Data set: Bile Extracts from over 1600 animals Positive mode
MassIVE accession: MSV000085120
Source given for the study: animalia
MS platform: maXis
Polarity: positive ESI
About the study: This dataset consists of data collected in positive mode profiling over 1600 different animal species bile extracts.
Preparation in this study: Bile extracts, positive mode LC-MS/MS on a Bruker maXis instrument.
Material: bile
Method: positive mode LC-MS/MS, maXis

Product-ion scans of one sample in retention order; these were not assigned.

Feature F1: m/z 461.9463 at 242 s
459.288 <0.06>
391.198 <0.06>
283.176 <0.14>
265.166 <0.06>
239.147 <0.18>
221.140 <0.12>
207.100 <0.06>
185.141 <0.06>
180.080 <0.06>
178.117 <0.11>
177.115 <0.54>
175.108 <0.07>
134.097 <0.07>
134.070 <0.06>
133.090 <1.00>
131.075 <0.08>
113.068 <0.07>
102.076 <0.07>

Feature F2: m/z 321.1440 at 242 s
301.120 <0.04>
287.106 <0.03>
273.117 <0.05>
270.097 <0.06>
269.092 <0.05>
255.110 <0.04>
243.102 <0.04>
242.103 <0.25>
241.098 <1.00>
221.055 <0.09>
214.108 <0.05>
213.108 <0.28>
213.067 <0.05>
199.088 <0.08>
198.075 <0.04>
188.069 <0.04>
146.988 <0.08>
143.084 <0.05>

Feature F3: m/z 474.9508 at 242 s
437.233 <0.05>
419.223 <0.05>
393.216 <0.04>
309.138 <0.05>
283.172 <0.06>
243.116 <0.04>
239.154 <0.08>
221.143 <0.11>
195.115 <0.05>
189.096 <0.05>
177.115 <0.41>
177.084 <0.06>
175.105 <0.06>
166.094 <0.04>
133.091 <1.00>
131.075 <0.07>
124.086 <0.07>
103.041 <0.06>

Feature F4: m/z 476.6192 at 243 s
437.239 <0.08>
393.199 <0.05>
302.115 <0.05>
283.179 <0.12>
239.152 <0.14>
239.110 <0.05>
221.138 <0.10>
191.092 <0.08>
178.120 <0.05>
177.115 <0.43>
175.102 <0.08>
173.096 <0.05>
159.108 <0.05>
133.092 <1.00>
133.023 <0.05>
117.091 <0.06>
103.042 <0.12>
102.073 <0.14>

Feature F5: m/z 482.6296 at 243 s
437.232 <0.14>
393.191 <0.13>
349.186 <0.16>
305.162 <0.12>
287.149 <0.10>
283.174 <0.21>
283.122 <0.09>
252.088 <0.12>
239.152 <0.30>
221.147 <0.11>
178.115 <0.14>
177.116 <1.00>
157.090 <0.13>
134.087 <0.11>
133.090 <0.96>
133.068 <0.17>
103.047 <0.28>
102.074 <0.11>

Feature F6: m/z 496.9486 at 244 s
481.257 <0.15>
437.232 <0.15>
393.202 <0.16>
391.189 <0.09>
349.182 <0.21>
305.154 <0.14>
283.176 <0.18>
239.150 <0.08>
221.140 <0.26>
178.116 <0.10>
177.116 <0.78>
175.096 <0.12>
144.082 <0.20>
133.090 <1.00>
131.070 <0.16>
117.098 <0.07>
103.048 <0.08>
102.075 <0.24>

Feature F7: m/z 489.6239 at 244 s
419.230 <0.07>
331.175 <0.07>
283.171 <0.11>
239.155 <0.15>
223.114 <0.08>
221.145 <0.17>
203.137 <0.10>
189.172 <0.07>
178.117 <0.07>
177.115 <0.94>
175.103 <0.08>
159.101 <0.08>
144.075 <0.08>
134.095 <0.10>
133.092 <1.00>
131.077 <0.13>
113.065 <0.07>
102.074 <0.10>

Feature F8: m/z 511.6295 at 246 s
481.264 <0.15>
393.213 <0.12>
349.182 <0.13>
331.166 <0.07>
283.175 <0.16>
239.149 <0.07>
235.118 <0.08>
221.138 <0.28>
195.116 <0.07>
177.115 <0.72>
175.098 <0.07>
168.104 <0.06>
166.092 <0.06>
134.088 <0.08>
133.090 <1.00>
133.051 <0.07>
131.073 <0.08>
103.042 <0.07>

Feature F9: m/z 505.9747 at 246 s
491.272 <0.05>
349.192 <0.06>
283.173 <0.12>
239.148 <0.07>
221.139 <0.12>
203.130 <0.06>
201.033 <0.05>
187.151 <0.08>
178.121 <0.05>
177.116 <0.29>
163.084 <0.05>
149.104 <0.06>
134.094 <0.07>
133.090 <1.00>
131.077 <0.07>
124.085 <0.08>
121.089 <0.05>
103.044 <0.11>

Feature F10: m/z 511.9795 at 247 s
397.306 <0.08>
393.209 <0.10>
299.234 <0.11>
283.174 <0.13>
265.171 <0.09>
222.145 <0.08>
221.134 <0.11>
199.098 <0.08>
178.127 <0.11>
177.115 <0.88>
175.145 <0.08>
175.098 <0.09>
147.072 <0.07>
134.093 <0.12>
133.090 <1.00>
117.089 <0.09>
103.044 <0.29>
102.074 <0.10>

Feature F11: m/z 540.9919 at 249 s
504.316 <0.13>
504.273 <0.09>
481.263 <0.07>
437.234 <0.09>
393.205 <0.11>
379.304 <0.09>
283.180 <0.12>
239.136 <0.07>
221.148 <0.12>
195.130 <0.08>
188.105 <0.08>
177.113 <0.53>
134.094 <0.13>
133.090 <1.00>
124.090 <0.07>
117.099 <0.09>
103.045 <0.10>
102.075 <0.12>

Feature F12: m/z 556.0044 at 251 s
536.303 <0.20>
520.288 <0.17>
518.296 <0.22>
518.275 <0.19>
502.289 <0.41>
500.277 <0.41>
474.343 <0.27>
474.297 <0.18>
393.282 <0.26>
377.282 <0.20>
375.251 <0.17>
283.163 <0.17>
267.170 <0.18>
250.111 <0.53>
221.140 <0.23>
177.115 <0.67>
133.091 <1.00>
126.027 <0.34>

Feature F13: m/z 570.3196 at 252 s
518.282 <0.39>
516.282 <0.28>
502.299 <0.52>
409.265 <0.30>
393.276 <0.42>
392.270 <0.30>
391.267 <0.28>
278.103 <0.29>
253.190 <0.30>
251.172 <0.31>
250.111 <1.00>
197.135 <0.31>
189.162 <0.29>
177.118 <0.33>
173.137 <0.30>
145.102 <0.28>
133.089 <0.34>
126.027 <0.84>

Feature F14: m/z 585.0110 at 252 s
547.258 <0.12>
369.178 <0.16>
349.197 <0.10>
347.172 <0.10>
283.173 <0.34>
261.109 <0.30>
221.140 <0.35>
219.129 <0.10>
188.104 <0.21>
177.116 <0.79>
175.098 <0.13>
166.097 <0.17>
165.093 <0.13>
144.083 <0.15>
134.094 <0.10>
133.091 <1.00>
103.041 <0.14>
102.066 <0.16>

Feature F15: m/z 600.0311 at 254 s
598.254 <0.15>
563.332 <0.09>
561.319 <0.13>
504.280 <0.09>
349.182 <0.10>
283.181 <0.27>
265.181 <0.21>
256.001 <0.10>
247.170 <0.12>
239.148 <0.12>
235.128 <0.13>
221.145 <0.13>
178.113 <0.12>
177.116 <0.81>
175.091 <0.11>
133.091 <1.00>
111.073 <0.09>
103.044 <0.17>

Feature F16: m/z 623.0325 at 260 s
623.032 <1.00>
558.016 <0.31>
541.012 <0.10>
540.006 <0.98>
478.979 <0.06>
477.989 <0.34>
475.999 <0.29>
457.986 <0.07>
455.988 <0.21>
415.970 <0.11>
413.978 <0.16>
393.972 <0.21>
353.958 <0.06>
351.959 <0.07>
331.956 <0.11>
329.959 <0.07>
289.945 <0.06>
269.935 <0.06>

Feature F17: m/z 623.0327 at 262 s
623.030 <0.98>
558.018 <0.30>
541.007 <0.13>
540.006 <1.00>
477.987 <0.38>
475.995 <0.20>
457.983 <0.06>
455.986 <0.22>
415.972 <0.14>
413.977 <0.15>
393.970 <0.22>
373.960 <0.05>
353.952 <0.08>
351.957 <0.09>
331.956 <0.11>
289.945 <0.07>
287.950 <0.05>
149.065 <0.05>

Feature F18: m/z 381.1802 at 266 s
266.088 <0.10>
265.083 <0.72>
214.126 <0.03>
212.001 <0.03>
205.139 <0.04>
205.078 <0.04>
203.049 <0.05>
188.107 <0.17>
165.000 <0.09>
146.987 <0.24>
146.952 <0.04>
131.054 <1.00>
121.108 <0.04>
117.077 <0.06>
115.080 <0.53>
105.040 <0.14>
104.067 <0.06>
103.060 <0.41>

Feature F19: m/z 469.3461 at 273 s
416.323 <0.32>
415.322 <0.69>
398.316 <0.26>
397.309 <0.91>
380.305 <0.40>
379.299 <1.00>
361.284 <0.21>
343.258 <0.15>
253.195 <0.60>
239.183 <0.16>
225.162 <0.28>
213.169 <0.17>
209.130 <0.15>
199.147 <0.28>
175.156 <0.20>
173.135 <0.25>
161.134 <0.28>
109.108 <0.23>

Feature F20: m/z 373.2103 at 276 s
373.209 <0.02>
270.247 <0.01>
255.109 <0.01>
246.117 <0.01>
245.133 <0.02>
243.168 <0.02>
227.120 <0.01>
225.167 <0.02>
203.113 <0.01>
180.139 <0.05>
132.058 <0.11>
131.053 <1.00>
131.015 <0.03>
130.073 <0.01>
116.074 <0.01>
104.064 <0.02>
103.061 <0.29>
102.053 <0.01>

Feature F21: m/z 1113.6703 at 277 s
558.344 <0.27>
557.331 <0.24>
556.328 <0.45>
541.341 <0.15>
540.333 <0.53>
539.317 <0.20>
538.317 <0.64>
524.327 <0.08>
523.327 <0.30>
522.324 <1.00>
521.312 <0.21>
520.309 <0.41>
505.313 <0.30>
504.311 <0.93>
502.296 <0.11>
396.297 <0.07>
316.159 <0.16>
238.078 <0.16>

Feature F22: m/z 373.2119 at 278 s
283.111 <0.12>
245.136 <0.03>
243.171 <0.04>
242.104 <0.03>
241.096 <0.17>
241.067 <0.03>
240.088 <0.03>
227.107 <0.03>
226.076 <0.04>
213.084 <0.03>
188.120 <0.03>
180.144 <0.03>
132.058 <0.06>
132.040 <0.03>
131.054 <1.00>
131.015 <0.04>
104.064 <0.04>
103.060 <0.28>

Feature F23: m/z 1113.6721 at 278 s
558.346 <0.08>
556.338 <0.11>
541.335 <0.22>
540.336 <0.53>
539.327 <0.14>
538.317 <0.37>
524.319 <0.06>
523.328 <0.36>
522.322 <1.00>
521.308 <0.22>
520.304 <0.63>
506.314 <0.10>
505.318 <0.31>
504.311 <0.84>
502.300 <0.13>
397.307 <0.08>
316.159 <0.22>
238.077 <0.33>

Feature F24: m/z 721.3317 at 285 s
508.324 <0.06>
507.337 <0.16>
506.326 <0.23>
381.319 <0.04>
381.290 <0.03>
381.154 <0.07>
380.154 <0.21>
379.147 <0.97>
366.174 <0.20>
365.170 <1.00>
344.190 <0.05>
321.148 <0.15>
279.062 <0.30>
265.080 <0.19>
264.117 <0.04>
247.073 <0.04>
178.971 <0.06>
161.133 <0.03>

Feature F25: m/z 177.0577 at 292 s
167.036 <0.04>
150.032 <0.10>
149.028 <1.00>
122.044 <0.03>
121.035 <0.47>
111.049 <0.02>
109.070 <0.01>
109.029 <0.01>
105.033 <0.02>

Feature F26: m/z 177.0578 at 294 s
168.038 <0.03>
167.020 <0.04>
151.036 <0.04>
150.029 <0.14>
149.993 <0.02>
149.028 <1.00>
148.993 <0.04>
148.091 <0.03>
142.087 <0.03>
122.037 <0.03>
121.036 <0.43>
111.050 <0.03>
105.078 <0.05>
105.040 <0.15>

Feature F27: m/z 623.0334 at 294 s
623.032 <1.00>
558.017 <0.29>
541.009 <0.12>
540.005 <0.99>
478.978 <0.04>
477.989 <0.38>
475.992 <0.20>
457.985 <0.07>
455.987 <0.20>
415.972 <0.14>
413.976 <0.13>
393.971 <0.22>
391.976 <0.04>
353.956 <0.05>
351.960 <0.08>
331.954 <0.10>
290.926 <0.05>
289.946 <0.06>

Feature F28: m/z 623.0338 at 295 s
623.033 <0.91>
558.018 <0.36>
541.010 <0.13>
540.007 <1.00>
478.987 <0.06>
477.989 <0.43>
475.994 <0.25>
457.979 <0.06>
455.986 <0.21>
415.970 <0.15>
413.975 <0.16>
393.971 <0.22>
353.955 <0.06>
351.959 <0.09>
331.954 <0.14>
291.939 <0.06>
289.945 <0.08>
287.949 <0.07>

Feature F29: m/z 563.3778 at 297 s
563.376 <1.00>
528.315 <0.04>
507.318 <0.14>
506.315 <0.26>
380.303 <0.06>
379.303 <0.09>
255.212 <0.06>
252.113 <0.04>
214.170 <0.08>
213.168 <0.08>
201.166 <0.05>
199.150 <0.08>
185.137 <0.05>
159.122 <0.06>
148.008 <0.04>
145.106 <0.05>
128.022 <0.05>
126.025 <0.05>

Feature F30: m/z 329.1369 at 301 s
327.077 <1.00>
252.053 <0.17>
251.050 <0.57>
250.188 <0.08>
234.033 <0.15>
233.036 <1.00>
229.101 <0.15>
228.098 <0.35>
215.027 <0.22>
189.127 <0.10>
184.099 <0.07>
171.087 <0.08>
169.066 <0.08>
168.057 <0.13>
154.079 <0.14>
153.073 <0.42>
152.065 <0.39>
109.104 <0.09>

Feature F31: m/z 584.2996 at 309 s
584.298 <1.00>
582.311 <0.05>
581.313 <0.04>
563.293 <0.07>
558.001 <0.05>
545.299 <0.04>
410.266 <0.04>
409.251 <0.19>
327.094 <0.03>
235.130 <0.04>
217.171 <0.04>
195.127 <0.04>
191.973 <0.04>
185.137 <0.04>
171.124 <0.05>
150.007 <0.05>
148.000 <0.06>
122.069 <0.04>

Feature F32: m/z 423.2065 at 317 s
423.201 <1.00>
357.246 <0.02>
335.156 <0.02>
328.240 <0.04>
328.216 <0.02>
324.132 <0.02>
323.126 <0.15>
323.081 <0.02>
321.141 <0.03>
223.036 <0.19>
221.045 <0.03>
207.129 <0.02>
205.026 <0.03>
199.138 <0.02>
193.125 <0.02>
175.147 <0.02>
146.983 <0.05>
143.073 <0.06>

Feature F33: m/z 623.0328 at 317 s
623.033 <0.99>
621.419 <0.73>
599.317 <0.08>
598.308 <0.20>
580.297 <0.14>
562.284 <0.11>
558.016 <0.30>
544.275 <0.07>
541.006 <0.12>
540.007 <1.00>
477.988 <0.36>
475.992 <0.21>
455.988 <0.20>
415.968 <0.11>
413.976 <0.15>
393.972 <0.25>
351.964 <0.08>
331.957 <0.08>

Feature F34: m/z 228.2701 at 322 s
228.271 <1.00>
212.056 <0.06>
181.105 <0.05>
165.089 <0.05>
95.094 <0.05>

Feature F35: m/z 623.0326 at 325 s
623.031 <0.93>
621.421 <0.09>
620.403 <0.09>
558.017 <0.35>
541.010 <0.14>
540.006 <1.00>
478.989 <0.07>
477.988 <0.38>
475.993 <0.23>
455.982 <0.15>
415.971 <0.17>
413.976 <0.18>
393.971 <0.24>
352.945 <0.06>
351.959 <0.11>
331.953 <0.12>
290.931 <0.07>
289.947 <0.10>

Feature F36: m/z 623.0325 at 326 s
623.031 <1.00>
558.017 <0.37>
541.004 <0.16>
540.005 <0.98>
477.989 <0.36>
477.933 <0.06>
475.991 <0.24>
455.987 <0.24>
415.970 <0.14>
413.978 <0.13>
393.973 <0.23>
353.957 <0.06>
351.965 <0.10>
331.955 <0.14>
289.944 <0.06>
287.953 <0.07>
269.943 <0.05>
125.994 <0.07>

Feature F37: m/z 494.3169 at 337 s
481.266 <0.05>
475.106 <0.07>
395.225 <0.06>
337.107 <0.05>
308.038 <0.04>
251.083 <0.08>
239.153 <0.07>
221.144 <0.06>
205.051 <0.04>
185.078 <0.07>
184.075 <1.00>
184.014 <0.04>
167.029 <0.05>
159.119 <0.04>
149.062 <0.10>
133.090 <0.10>
105.037 <0.05>
104.112 <0.15>

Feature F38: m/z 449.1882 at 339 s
446.320 <0.02>
344.978 <0.02>
337.091 <0.02>
335.121 <0.10>
255.211 <0.02>
253.204 <0.02>
233.193 <0.02>
222.061 <0.10>
221.056 <1.00>
203.049 <0.02>
185.138 <0.02>
151.116 <0.02>
146.987 <0.02>
141.097 <0.03>
120.972 <0.02>
115.080 <0.36>
115.034 <0.02>
95.090 <0.02>

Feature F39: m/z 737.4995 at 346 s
737.504 <1.00>
735.470 <0.03>
474.325 <0.01>
435.063 <0.02>
423.188 <0.01>
397.212 <0.01>
391.036 <0.07>
337.121 <0.02>
337.081 <0.02>
311.114 <0.02>
287.141 <0.01>
253.185 <0.01>
227.200 <0.02>
199.179 <0.02>
184.074 <0.02>
178.111 <0.02>
177.112 <0.04>
133.087 <0.03>

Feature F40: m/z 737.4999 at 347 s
737.503 <1.00>
717.204 <0.01>
479.072 <0.01>
436.043 <0.01>
435.055 <0.04>
409.019 <0.01>
392.041 <0.03>
391.034 <0.12>
337.093 <0.01>
311.127 <0.01>
277.121 <0.01>
188.110 <0.01>
184.077 <0.01>
177.117 <0.02>
175.136 <0.01>
133.090 <0.03>
117.097 <0.01>
97.102 <0.01>

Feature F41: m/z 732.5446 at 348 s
729.418 <0.08>
479.099 <0.13>
435.059 <0.28>
421.186 <0.08>
392.039 <0.08>
391.035 <1.00>
319.223 <0.09>
291.223 <0.11>
233.169 <0.29>
221.138 <0.08>
195.122 <0.09>
185.082 <0.10>
184.075 <0.77>
177.114 <0.32>
175.128 <0.12>
133.087 <0.25>
117.098 <0.25>
115.079 <0.09>

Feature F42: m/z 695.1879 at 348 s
695.188 <1.00>
693.478 <0.17>
693.376 <0.04>
692.456 <0.04>
674.349 <0.04>
517.381 <0.04>
517.349 <0.04>
485.363 <0.05>
393.207 <0.04>
338.103 <0.04>
337.108 <0.09>
278.124 <0.04>
221.142 <0.08>
177.161 <0.04>
177.113 <0.07>
161.005 <0.04>
133.093 <0.16>
131.070 <0.05>

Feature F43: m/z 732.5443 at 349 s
729.420 <0.10>
533.359 <0.11>
435.080 <0.10>
422.236 <0.08>
421.197 <0.19>
421.162 <0.13>
391.031 <0.30>
367.267 <0.09>
233.178 <0.08>
227.193 <0.10>
221.073 <0.08>
185.080 <0.09>
184.076 <1.00>
177.112 <0.27>
175.138 <0.11>
139.082 <0.08>
133.093 <0.18>
123.124 <0.08>

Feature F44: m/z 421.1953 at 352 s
421.196 <0.85>
409.151 <0.05>
391.140 <0.12>
380.164 <0.06>
379.146 <0.32>
321.143 <0.32>
321.107 <0.37>
321.067 <0.06>
280.067 <0.07>
279.060 <1.00>
279.007 <0.05>
221.052 <0.12>
221.024 <0.17>
203.047 <0.20>
179.976 <0.12>
178.972 <0.27>
160.967 <0.10>
146.983 <0.28>

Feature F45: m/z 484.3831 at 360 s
482.358 <0.22>
481.261 <0.03>
451.230 <0.03>
437.236 <0.06>
393.208 <0.05>
349.180 <0.05>
327.200 <0.04>
305.157 <0.03>
239.152 <0.03>
186.084 <0.02>
185.081 <0.07>
184.076 <1.00>
177.116 <0.06>
147.084 <0.03>
133.090 <0.14>
125.006 <0.17>
105.115 <0.04>
104.113 <0.61>

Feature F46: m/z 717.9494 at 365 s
451.227 <0.06>
407.203 <0.06>
378.210 <0.18>
377.205 <1.00>
365.136 <0.07>
362.238 <0.12>
361.234 <0.47>
283.174 <0.06>
277.216 <0.22>
233.191 <0.16>
221.137 <0.07>
188.105 <0.08>
177.115 <0.23>
165.094 <0.07>
147.086 <0.06>
144.079 <0.06>
133.090 <0.32>
121.070 <0.06>

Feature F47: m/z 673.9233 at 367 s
671.426 <0.32>
670.427 <0.53>
495.256 <0.03>
451.230 <0.06>
407.203 <0.05>
378.208 <0.23>
377.206 <1.00>
361.236 <0.11>
283.176 <0.04>
277.217 <0.11>
277.117 <0.04>
233.191 <0.11>
233.163 <0.04>
221.141 <0.05>
184.076 <0.17>
177.115 <0.10>
144.082 <0.03>
133.091 <0.14>

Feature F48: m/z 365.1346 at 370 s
365.131 <1.00>
325.360 <0.07>
243.096 <0.07>
199.146 <0.06>
190.970 <0.06>
170.105 <0.06>
106.050 <0.05>
105.073 <0.06>

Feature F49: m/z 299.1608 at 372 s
299.161 <0.08>
252.171 <0.04>
243.099 <0.04>
200.074 <0.03>
199.076 <0.34>
199.042 <0.07>
166.977 <0.04>
165.978 <0.22>
165.948 <0.04>
143.016 <0.21>
126.005 <0.04>
125.005 <0.16>
124.973 <0.04>
99.994 <0.04>
98.989 <1.00>
98.960 <0.04>

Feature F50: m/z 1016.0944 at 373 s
737.356 <0.03>
736.355 <0.09>
735.351 <0.27>
635.263 <0.02>
619.846 <0.01>
619.344 <0.04>
618.849 <0.07>
618.347 <0.25>
617.845 <0.62>
617.343 <1.00>
419.726 <0.02>
419.226 <0.08>
418.723 <0.29>
418.222 <0.71>
399.249 <0.03>
368.179 <0.03>
299.160 <0.02>
101.101 <0.01>

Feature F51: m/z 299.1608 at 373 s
268.019 <0.12>
256.109 <0.06>
237.040 <0.07>
199.072 <0.14>
166.986 <0.05>
165.984 <0.19>
165.943 <0.07>
147.119 <0.07>
145.107 <0.07>
138.131 <0.07>
137.142 <0.06>
133.099 <0.06>
125.004 <0.09>
107.093 <0.06>
101.101 <0.07>
98.991 <1.00>
95.083 <0.07>

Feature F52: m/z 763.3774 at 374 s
423.235 <0.03>
422.233 <0.20>
421.230 <1.00>
366.138 <0.02>
365.134 <0.10>
322.147 <0.02>
321.143 <0.14>
221.056 <0.02>
203.046 <0.01>
146.986 <0.03>

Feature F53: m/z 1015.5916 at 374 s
737.353 <0.02>
736.354 <0.11>
735.350 <0.35>
635.262 <0.02>
619.343 <0.03>
618.848 <0.07>
618.347 <0.22>
617.846 <0.57>
617.345 <1.00>
421.234 <0.03>
420.216 <0.02>
419.730 <0.02>
419.224 <0.09>
418.724 <0.33>
418.223 <0.83>
399.247 <0.04>
368.177 <0.04>
101.103 <0.02>

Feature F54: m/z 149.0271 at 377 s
149.027 <1.00>
122.038 <0.14>
121.034 <0.94>
112.055 <0.01>
111.049 <0.06>
108.025 <0.02>

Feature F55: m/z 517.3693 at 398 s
517.369 <1.00>
359.208 <0.01>
305.246 <0.02>
262.224 <0.01>
261.222 <0.03>
209.119 <0.01>
165.097 <0.01>
133.090 <0.02>
121.070 <0.02>

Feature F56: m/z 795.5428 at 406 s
795.543 <1.00>
695.487 <0.01>
694.479 <0.01>
184.073 <0.01>
177.117 <0.01>
133.090 <0.02>

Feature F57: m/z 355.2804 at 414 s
355.279 <1.00>
283.031 <0.01>
275.181 <0.01>
266.265 <0.01>
265.273 <0.05>
265.211 <0.01>
264.268 <0.07>
257.168 <0.01>
256.269 <0.01>
186.081 <0.02>
185.074 <0.02>
184.077 <0.12>
179.119 <0.01>
145.023 <0.01>
137.129 <0.01>
124.998 <0.01>
117.038 <0.01>
100.068 <0.01>

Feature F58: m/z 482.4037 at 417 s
479.326 <0.05>
445.279 <0.06>
355.126 <0.06>
284.175 <0.10>
283.174 <0.69>
283.121 <0.06>
239.152 <0.27>
221.132 <0.06>
216.975 <0.06>
195.128 <0.09>
195.111 <0.10>
177.113 <0.69>
177.087 <0.10>
165.094 <0.07>
151.103 <0.06>
133.091 <1.00>
117.100 <0.07>
102.074 <0.08>

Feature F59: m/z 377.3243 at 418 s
377.321 <0.12>
375.375 <0.07>
375.252 <1.00>
375.164 <0.10>
256.228 <0.09>
255.235 <0.57>
251.047 <0.37>
236.247 <0.05>
227.203 <0.07>
216.980 <0.06>
196.126 <0.08>
195.126 <0.10>
158.979 <0.06>
151.094 <0.06>
149.024 <0.08>
133.093 <0.19>
119.095 <0.06>
95.059 <0.06>

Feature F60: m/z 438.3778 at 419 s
435.305 <0.12>
421.317 <0.10>
261.137 <0.08>
255.146 <0.09>
247.196 <0.12>
240.155 <0.10>
239.150 <0.79>
209.123 <0.11>
195.123 <0.25>
181.108 <0.11>
177.113 <0.38>
176.980 <0.11>
157.100 <0.10>
149.097 <0.12>
143.103 <0.09>
133.093 <1.00>
121.073 <0.13>
105.043 <0.08>

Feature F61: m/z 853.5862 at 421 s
853.588 <1.00>
851.561 <0.01>
849.635 <0.01>
481.262 <0.01>
421.222 <0.02>
333.285 <0.01>
247.200 <0.01>
239.144 <0.01>
227.126 <0.01>
221.143 <0.01>
184.078 <0.02>
178.112 <0.01>
177.113 <0.02>
134.092 <0.01>
133.092 <0.03>

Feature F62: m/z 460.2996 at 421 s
460.302 <1.00>
458.334 <0.14>
458.294 <0.12>
457.348 <0.17>
437.239 <0.11>
375.200 <0.08>
337.151 <0.09>
335.144 <0.14>
315.184 <0.09>
291.226 <0.11>
283.177 <0.10>
247.217 <0.10>
227.126 <0.08>
221.144 <0.13>
177.112 <0.24>
165.096 <0.08>
133.089 <0.36>
121.070 <0.12>

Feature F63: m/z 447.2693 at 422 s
447.270 <1.00>
445.334 <0.06>
444.336 <0.18>
361.162 <0.02>
322.134 <0.01>
321.130 <0.06>
321.073 <0.01>
320.162 <0.01>
255.226 <0.01>
227.091 <0.01>
199.062 <0.02>
185.039 <0.01>
183.064 <0.01>
167.064 <0.01>
155.031 <0.04>
140.053 <0.01>
133.087 <0.02>
111.014 <0.01>

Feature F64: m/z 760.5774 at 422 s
760.574 <0.08>
757.470 <0.04>
548.327 <0.06>
547.328 <0.26>
422.230 <0.08>
421.231 <0.35>
321.138 <0.04>
283.171 <0.04>
265.165 <0.03>
221.141 <0.08>
185.080 <0.09>
184.076 <1.00>
178.120 <0.06>
177.114 <0.39>
175.099 <0.04>
134.094 <0.05>
133.090 <0.60>
131.075 <0.05>

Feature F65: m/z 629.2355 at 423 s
629.237 <1.00>
508.194 <0.04>
507.191 <0.24>
415.252 <0.09>
410.123 <0.11>
409.125 <0.55>
385.162 <0.04>
335.125 <0.03>
291.230 <0.03>
287.090 <0.07>
287.058 <0.03>
262.115 <0.16>
261.111 <0.75>
243.098 <0.03>
189.023 <0.07>
177.113 <0.09>
163.081 <0.02>
133.092 <0.15>

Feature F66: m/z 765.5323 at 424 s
765.531 <1.00>
429.258 <0.01>
422.229 <0.01>
421.233 <0.03>
184.075 <0.02>
177.112 <0.01>
133.091 <0.01>

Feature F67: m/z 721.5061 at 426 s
721.506 <1.00>
719.465 <0.01>
666.484 <0.01>
542.490 <0.02>
421.234 <0.01>
291.234 <0.01>
184.077 <0.01>
146.985 <0.01>
133.091 <0.01>

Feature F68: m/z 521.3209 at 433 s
521.320 <0.43>
519.322 <0.17>
421.230 <0.05>
378.205 <0.11>
377.204 <0.48>
323.148 <0.02>
322.146 <0.09>
321.144 <1.00>
321.048 <0.03>
277.117 <0.09>
222.054 <0.04>
221.056 <0.44>
203.045 <0.13>
201.189 <0.12>
184.069 <0.04>
146.986 <0.42>
145.129 <0.06>
141.094 <0.06>

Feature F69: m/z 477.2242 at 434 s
477.221 <1.00>
475.307 <0.59>
421.238 <0.12>
390.179 <0.13>
389.168 <0.29>
389.130 <0.11>
321.139 <0.12>
291.128 <0.07>
280.067 <0.11>
279.063 <0.85>
269.249 <0.11>
221.054 <0.14>
135.007 <0.07>
134.091 <0.06>
133.092 <0.24>
127.108 <0.06>
127.038 <0.12>
111.121 <0.09>

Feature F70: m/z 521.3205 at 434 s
521.323 <0.49>
519.331 <0.39>
378.207 <0.11>
377.205 <0.67>
323.136 <0.04>
322.145 <0.14>
321.145 <1.00>
277.106 <0.15>
247.070 <0.04>
221.057 <0.46>
203.046 <0.21>
202.191 <0.04>
201.187 <0.14>
184.075 <0.07>
177.112 <0.05>
146.985 <0.52>
141.092 <0.07>
133.091 <0.04>

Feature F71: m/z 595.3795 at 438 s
595.380 <1.00>
593.399 <0.12>
593.334 <0.03>
593.255 <0.02>
509.265 <0.02>
445.279 <0.02>
417.255 <0.01>
375.203 <0.01>
357.245 <0.01>
329.203 <0.01>
271.154 <0.08>
243.129 <0.01>
242.166 <0.01>
227.127 <0.01>
213.108 <0.01>
199.095 <0.03>
177.128 <0.01>
149.065 <0.03>

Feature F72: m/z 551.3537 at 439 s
551.354 <1.00>
549.374 <0.12>
466.250 <0.01>
417.257 <0.02>
401.259 <0.03>
329.210 <0.03>
303.142 <0.01>
287.150 <0.01>
260.176 <0.01>
257.138 <0.02>
242.166 <0.04>
227.129 <0.01>
199.101 <0.02>
185.081 <0.02>
184.076 <0.01>
149.028 <0.05>
127.042 <0.01>
117.060 <0.01>

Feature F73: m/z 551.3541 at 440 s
551.354 <1.00>
549.370 <0.07>
548.403 <0.01>
465.256 <0.01>
449.151 <0.02>
425.188 <0.01>
417.266 <0.02>
401.264 <0.02>
329.210 <0.02>
313.218 <0.01>
257.139 <0.01>
242.164 <0.04>
215.092 <0.01>
187.037 <0.02>
171.081 <0.01>
149.064 <0.02>
149.027 <0.23>
127.040 <0.02>

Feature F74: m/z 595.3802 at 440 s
595.381 <1.00>
593.401 <0.07>
592.438 <0.01>
592.398 <0.01>
509.269 <0.02>
509.208 <0.01>
357.241 <0.01>
301.157 <0.01>
271.151 <0.03>
261.121 <0.01>
259.128 <0.01>
242.165 <0.02>
216.096 <0.01>
199.094 <0.01>
185.085 <0.01>
171.070 <0.02>
149.065 <0.01>
146.984 <0.01>
